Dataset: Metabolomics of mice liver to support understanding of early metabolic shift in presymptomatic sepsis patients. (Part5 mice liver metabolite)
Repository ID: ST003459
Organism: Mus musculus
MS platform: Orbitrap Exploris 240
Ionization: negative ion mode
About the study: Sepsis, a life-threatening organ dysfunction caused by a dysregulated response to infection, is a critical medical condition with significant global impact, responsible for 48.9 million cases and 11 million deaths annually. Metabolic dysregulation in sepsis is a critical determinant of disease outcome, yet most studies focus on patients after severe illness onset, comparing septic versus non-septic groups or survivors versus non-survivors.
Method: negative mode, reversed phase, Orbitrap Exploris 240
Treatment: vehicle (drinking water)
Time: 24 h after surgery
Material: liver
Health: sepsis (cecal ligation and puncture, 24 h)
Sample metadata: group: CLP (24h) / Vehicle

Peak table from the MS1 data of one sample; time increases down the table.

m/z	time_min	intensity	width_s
414.944	5.05	5.4e4	5
466.923	5.05	3.9e4	4
649.148	5.06	2.2e5	3
431.063	5.06	1.7e5	3
557.137	5.06	1.7e5	3
135.032	5.06	1.7e5	3
326.057	5.06	1.6e5	3
335.061	5.06	1.5e5	4
588.066	5.06	1.5e5	3
857.155	5.06	1.5e5	3
635.079	5.06	1.4e5	3
232.931	5.06	1.3e5	5
366.998	5.06	1.2e5	4
735.005	5.06	8.4e4	3
145.051	5.06	8.3e4	2
629.156	5.06	8.0e4	2
625.050	5.06	7.5e4	3
408.002	5.06	7.3e4	3
397.031	5.06	5.2e4	3
66.769	5.06	5.1e4	3
135.029	5.06	4.9e4	3
175.942	5.06	4.5e4	6
191.020	5.06	4.1e4	5
637.080	5.06	4.0e4	3
624.042	5.06	3.9e4	3
110.976	5.06	3.7e4	4
201.071	5.06	3.6e4	3
237.091	5.07	1.5e5	3
512.929	5.07	9.7e4	3
459.996	5.07	7.4e4	2
511.920	5.07	4.2e4	4
434.986	5.07	4.0e4	3
356.970	5.07	3.7e4	4
401.967	5.08	2.6e5	5
679.080	5.09	1.4e5	2
272.162	5.09	1.0e5	3
267.098	5.11	1.5e5	3
133.907	5.12	5.5e4	4
282.084	5.12	5.3e4	3
346.046	5.13	1.4e5	3
237.934	5.13	5.8e4	8
432.124	5.13	5.5e4	3
303.913	5.13	5.2e4	15
322.003	5.13	4.6e4	3
202.072	5.13	3.7e4	3
259.816	5.13	3.7e4	14
336.018	5.14	1.6e5	3
325.989	5.14	1.6e5	3
257.819	5.14	1.0e5	24
255.822	5.14	9.6e4	15
327.986	5.14	9.2e4	3
195.811	5.14	8.8e4	13
223.902	5.14	7.3e4	15
338.015	5.14	5.6e4	3
153.913	5.14	5.5e4	14
227.905	5.14	5.1e4	8
252.916	5.14	4.8e4	14
230.843	5.14	4.1e4	13
301.050	5.14	4.0e4	3
265.890	5.14	3.8e4	15
226.900	5.14	3.7e4	15
240.872	5.14	3.6e4	15
278.115	5.15	1.3e5	2
237.088	5.15	6.2e4	3
536.113	5.17	1.1e5	4
294.110	5.17	9.2e4	3
316.152	5.17	5.4e4	3
330.131	5.18	8.0e4	2
138.056	5.19	1.7e5	4
306.911	5.19	8.9e4	2
316.940	5.19	6.9e4	3
133.907	5.19	6.6e4	12
283.856	5.19	6.4e4	9
326.968	5.19	4.9e4	3
308.908	5.19	4.9e4	3
233.861	5.19	4.4e4	14
251.104	5.20	2.2e5	3
485.284	5.20	7.8e4	3
533.204	5.21	5.2e4	3
357.226	5.21	4.0e4	3
197.902	5.22	2.1e5	15
163.847	5.22	1.4e5	13
161.850	5.22	1.4e5	13
209.834	5.22	1.2e5	13
197.808	5.22	1.1e5	13
129.867	5.22	1.0e5	13
238.875	5.22	9.9e4	13
219.863	5.22	9.5e4	13
148.879	5.22	8.2e4	13
187.873	5.22	7.8e4	13
199.899	5.22	7.8e4	15
228.846	5.22	6.8e4	13
201.889	5.22	6.6e4	14
293.885	5.22	6.3e4	13
189.870	5.22	6.2e4	13
213.873	5.22	5.9e4	13
123.878	5.22	5.6e4	13
165.844	5.22	5.4e4	12
285.909	5.22	4.1e4	27
141.913	5.22	3.8e4	13
203.886	5.22	3.7e4	13
308.125	5.24	1.8e5	3
199.805	5.24	5.1e4	13
185.884	5.24	4.1e4	15
297.827	5.24	3.9e4	14
332.031	5.25	1.9e5	3
128.878	5.25	1.8e5	15
157.872	5.25	1.5e5	15
322.003	5.25	1.3e5	3
238.858	5.25	1.2e5	15
231.871	5.25	1.1e5	15
311.974	5.25	1.0e5	3
248.887	5.25	9.8e4	15
149.887	5.25	7.6e4	15
287.034	5.25	6.3e4	3
313.971	5.25	6.0e4	3
316.801	5.25	4.8e4	10
210.885	5.25	4.7e4	15
554.719	5.25	4.3e4	11
143.865	5.25	4.2e4	14
334.864	5.25	4.1e4	15
210.867	5.25	3.7e4	13
821.907	5.26	2.8e5	3
126.881	5.26	2.8e5	15
155.874	5.26	2.4e5	15
326.830	5.26	1.6e5	12
138.907	5.26	9.6e4	15
153.900	5.26	9.5e4	15
134.988	5.26	8.9e4	110
92.920	5.26	6.6e4	16
203.906	5.26	6.2e4	12
328.827	5.26	6.0e4	15
204.897	5.26	4.2e4	15
281.114	5.27	1.1e5	3
197.890	5.27	1.0e5	15
182.897	5.27	1.0e5	15
163.929	5.27	6.3e4	12
482.790	5.27	6.1e4	16
308.864	5.27	6.1e4	15
212.882	5.27	4.6e4	14
538.165	5.28	1.1e5	3
460.205	5.29	8.8e4	3
207.919	5.29	5.5e4	15
453.786	5.29	5.0e4	26
865.423	5.30	2.1e5	3
239.903	5.30	1.7e5	27
357.961	5.30	1.6e5	3
321.985	5.30	1.2e5	3
359.958	5.30	1.0e5	3
344.183	5.30	9.7e4	3
396.026	5.30	8.8e4	3
332.013	5.30	8.8e4	2
385.997	5.30	8.1e4	3
375.968	5.30	8.0e4	3
377.965	5.30	5.9e4	3
207.976	5.30	4.5e4	54
233.096	5.32	2.6e5	3
360.062	5.32	1.5e5	2
350.033	5.32	1.4e5	2
340.005	5.32	1.3e5	2
342.002	5.32	6.6e4	2
352.031	5.32	6.5e4	3
486.269	5.32	3.8e4	3
315.065	5.33	5.4e4	3
372.964	5.34	2.2e5	3
482.918	5.34	1.7e5	3
527.916	5.34	7.2e4	3
423.996	5.34	6.8e4	3
380.967	5.34	4.2e4	3
417.962	5.35	2.7e5	3
351.056	5.35	1.8e5	3
295.093	5.35	1.6e5	3
151.027	5.35	1.4e5	3
346.064	5.35	1.2e5	3
277.083	5.35	8.9e4	3
445.907	5.35	7.1e4	3
443.910	5.35	6.8e4	3
374.961	5.35	6.1e4	3
411.927	5.35	6.0e4	3
450.981	5.35	5.8e4	3
430.940	5.35	5.2e4	3
399.038	5.35	4.0e4	3
292.130	5.36	2.2e5	3
309.109	5.36	1.8e5	3
131.035	5.36	1.7e5	3
255.900	5.36	5.4e4	3
265.928	5.36	4.1e4	3
721.401	5.37	1.0e5	3
312.095	5.38	4.6e4	3
476.776	5.38	4.5e4	10
210.867	5.38	3.6e4	9
185.845	5.40	1.2e5	10
373.220	5.41	2.2e5	3
292.167	5.41	1.4e5	3
228.846	5.41	5.5e4	8
378.134	5.41	4.9e4	2
205.840	5.42	2.6e5	9
219.845	5.42	2.5e5	10
267.848	5.42	4.4e4	9
389.984	5.43	6.2e4	3
484.789	5.43	3.6e4	26
144.067	5.44	1.3e5	3
233.097	5.44	8.6e4	3
511.793	5.44	8.3e4	12
257.914	5.44	7.7e4	10
213.915	5.44	6.9e4	10
328.827	5.44	6.6e4	9
400.013	5.44	5.5e4	3
410.042	5.44	5.5e4	3
275.880	5.44	5.2e4	10
297.827	5.44	4.2e4	9
288.989	5.44	3.7e4	3
207.837	5.45	2.7e5	9
316.188	5.45	2.5e5	3
148.879	5.45	7.3e4	10
656.715	5.45	5.1e4	8
233.861	5.45	4.5e4	8
203.886	5.45	4.0e4	8
234.924	5.45	3.8e4	8
221.842	5.46	1.7e5	10
157.872	5.46	1.5e5	10
167.928	5.46	1.1e5	9
182.897	5.46	9.3e4	9
238.875	5.46	8.2e4	8
195.811	5.46	6.7e4	9
265.851	5.46	6.5e4	9
404.846	5.46	3.7e4	8
229.874	5.48	2.6e5	26
155.874	5.48	2.3e5	10
279.099	5.48	1.9e5	3
326.830	5.48	1.7e5	9
307.856	5.48	1.5e5	10
153.900	5.48	1.1e5	9
163.847	5.48	1.1e5	8
161.850	5.48	1.1e5	8
248.887	5.48	1.0e5	9
258.916	5.48	9.2e4	9
338.859	5.48	8.2e4	10
187.873	5.48	6.3e4	8
207.919	5.48	5.7e4	9
316.801	5.48	5.5e4	9
293.885	5.48	5.3e4	8
243.890	5.48	4.9e4	24
554.720	5.48	4.9e4	8
283.856	5.48	4.4e4	8
521.774	5.48	3.9e4	9
533.774	5.48	3.6e4	8
211.918	5.49	2.0e5	9
136.863	5.49	1.3e5	68
168.836	5.49	8.6e4	10
197.808	5.49	8.6e4	9
209.834	5.49	8.3e4	8
133.907	5.49	7.4e4	8
129.867	5.49	7.2e4	8
465.787	5.49	6.8e4	10
169.925	5.49	3.7e4	7
230.843	5.49	3.7e4	8
466.817	5.49	3.6e4	8
143.935	5.50	9.4e4	25
199.007	5.50	4.1e4	6
272.125	5.51	2.4e5	3
296.987	5.51	1.6e5	4
286.177	5.51	9.4e4	3
431.037	5.51	9.0e4	4
330.022	5.51	8.7e4	3
434.980	5.51	5.7e4	3
175.942	5.51	4.5e4	9
302.136	5.51	3.9e4	3
334.035	5.51	3.6e4	3
512.156	5.52	2.6e5	3
85.030	5.52	2.6e5	3
513.163	5.52	2.6e5	3
442.173	5.52	2.5e5	3
662.158	5.52	2.4e5	3
326.060	5.52	2.1e5	3
363.050	5.52	2.0e5	3
321.001	5.52	1.9e5	3
217.119	5.52	1.9e5	3
359.055	5.52	1.5e5	3
463.983	5.52	1.5e5	3
436.135	5.52	1.4e5	3
331.030	5.52	1.4e5	3
263.026	5.52	1.4e5	3
154.089	5.52	1.3e5	3
335.043	5.52	1.1e5	3
188.941	5.52	1.0e5	7
480.145	5.52	9.8e4	2
240.110	5.52	9.4e4	2
315.049	5.52	9.3e4	3
548.133	5.52	8.9e4	3
288.091	5.52	8.4e4	3
262.018	5.52	7.9e4	3
378.008	5.52	7.8e4	3
325.014	5.52	7.8e4	3
305.989	5.52	7.6e4	3
316.057	5.52	7.4e4	3
309.984	5.52	7.4e4	3
360.178	5.52	6.2e4	3
361.071	5.52	5.9e4	3
306.028	5.52	5.4e4	3
429.978	5.52	5.3e4	3
143.952	5.52	5.1e4	7
185.947	5.52	5.0e4	9
272.048	5.52	4.4e4	3
255.044	5.52	4.3e4	4
367.027	5.52	4.2e4	3
453.954	5.52	4.0e4	5
355.076	5.53	2.8e5	3
241.083	5.53	2.3e5	3
386.040	5.53	1.8e5	3
376.011	5.53	1.8e5	3
277.060	5.53	1.8e5	3
287.089	5.53	1.6e5	3
232.931	5.53	1.3e5	8
171.116	5.53	1.3e5	3
536.225	5.53	1.3e5	2
309.013	5.53	1.1e5	3
457.146	5.53	9.9e4	3
316.038	5.53	9.7e4	3
298.984	5.53	9.7e4	3
310.118	5.53	7.4e4	3
433.133	5.53	7.4e4	3
557.155	5.53	7.0e4	3
513.131	5.53	6.3e4	3
316.018	5.53	5.1e4	5
563.243	5.53	5.0e4	3
279.057	5.53	4.8e4	4
357.226	5.54	1.7e5	3
274.141	5.54	7.5e4	5
213.124	5.54	4.8e4	16
386.005	5.54	4.3e4	3
375.977	5.54	3.7e4	5
550.111	5.55	2.3e5	2
320.173	5.55	2.0e5	3
426.089	5.55	1.5e5	3
392.128	5.55	1.3e5	3
118.993	5.55	1.1e5	135
504.105	5.55	1.1e5	3
349.868	5.55	8.6e4	34
435.112	5.55	8.5e4	3
434.122	5.55	6.9e4	3
505.112	5.55	6.6e4	3
449.096	5.55	3.9e4	3
351.005	5.57	1.3e5	3
371.266	5.57	1.1e5	3
369.957	5.57	6.5e4	3
426.072	5.58	2.5e5	3
408.174	5.58	2.1e5	3
411.109	5.58	2.1e5	3
661.134	5.58	2.1e5	3
497.062	5.58	2.0e5	3
312.951	5.58	2.0e5	3
367.961	5.58	2.0e5	3
345.178	5.58	2.0e5	3
254.976	5.58	1.9e5	3
318.010	5.58	1.7e5	3
147.045	5.58	1.6e5	3
354.999	5.58	1.5e5	3
322.980	5.58	1.5e5	3
377.989	5.58	1.4e5	3
455.932	5.58	1.4e5	3
420.035	5.58	1.3e5	3
374.049	5.58	1.2e5	3
326.992	5.58	1.1e5	3
253.968	5.58	1.0e5	3
532.032	5.58	1.0e5	3
117.056	5.58	9.3e4	4
441.045	5.58	9.2e4	3
297.939	5.58	9.1e4	3
431.077	5.58	9.0e4	3
316.963	5.58	8.7e4	3
306.999	5.58	8.7e4	3
232.059	5.58	8.2e4	3
280.041	5.58	7.9e4	3
575.006	5.58	7.6e4	3
308.007	5.58	6.9e4	3
256.973	5.58	6.9e4	3
314.948	5.58	6.6e4	3
293.938	5.58	6.5e4	3
266.013	5.58	6.2e4	3
297.978	5.58	5.9e4	3
421.927	5.58	5.9e4	3
301.933	5.58	5.8e4	3
157.931	5.58	5.5e4	8
749.939	5.58	5.5e4	3
282.007	5.58	5.4e4	3
445.058	5.58	5.1e4	3
263.996	5.58	5.0e4	3
353.020	5.58	4.9e4	3
610.049	5.58	4.8e4	3
294.030	5.58	4.6e4	3
457.933	5.58	4.4e4	3
337.957	5.58	4.3e4	3
307.967	5.58	4.3e4	3
335.956	5.58	4.0e4	3
332.992	5.58	3.8e4	3
465.938	5.58	3.6e4	3
298.966	5.59	2.8e5	4
392.035	5.59	2.1e5	3
376.981	5.59	1.5e5	5
